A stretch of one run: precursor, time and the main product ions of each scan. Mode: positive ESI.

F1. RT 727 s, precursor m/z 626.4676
Main peaks (above 20% of base peak): [625.4626, 626.4658]

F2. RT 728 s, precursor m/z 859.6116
Main peaks (above 20% of base peak): [859.6077]
Other peaks (below 20%): [625.4680, 659.4307, 660.4341]

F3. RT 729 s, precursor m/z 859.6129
Main peaks (above 20% of base peak): [859.6075]
Other peaks (below 20%): [659.4326, 660.4271]

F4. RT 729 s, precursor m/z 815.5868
Main peaks (above 20% of base peak): [815.5814]
Other peaks (below 20%): [75.0458, 76.0845, 131.8259, 157.8460, 176.1759, 241.2585, 284.9616, 377.9322, 411.6801, 813.5558]

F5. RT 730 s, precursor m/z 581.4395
Main peaks (above 20% of base peak): [581.4373]

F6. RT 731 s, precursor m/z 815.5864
Main peaks (above 20% of base peak): [815.5820]
Other peaks (below 20%): [615.4049, 616.4073]

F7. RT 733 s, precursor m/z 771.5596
Main peaks (above 20% of base peak): [771.5565]
Other peaks (below 20%): [104.1070, 571.3795, 572.3818]

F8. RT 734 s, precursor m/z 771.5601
Main peaks (above 20% of base peak): [771.5569]
Other peaks (below 20%): [571.3792, 572.3831]

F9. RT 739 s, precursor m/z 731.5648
Main peaks (above 20% of base peak): [731.5615]
Other peaks (below 20%): [730.5391, 731.6728, 731.7226]

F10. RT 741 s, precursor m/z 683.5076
Main peaks (above 20% of base peak): [683.5045]
Other peaks (below 20%): [483.3276, 484.3324]

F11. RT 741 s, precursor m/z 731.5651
Main peaks (above 20% of base peak): [731.5614]
Other peaks (below 20%): [730.5404]

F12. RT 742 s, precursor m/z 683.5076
Main peaks (above 20% of base peak): [683.5043]
Other peaks (below 20%): [483.3281]

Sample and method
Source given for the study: environmental samples
Acquired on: LTQ Orbitrap Elite
Material: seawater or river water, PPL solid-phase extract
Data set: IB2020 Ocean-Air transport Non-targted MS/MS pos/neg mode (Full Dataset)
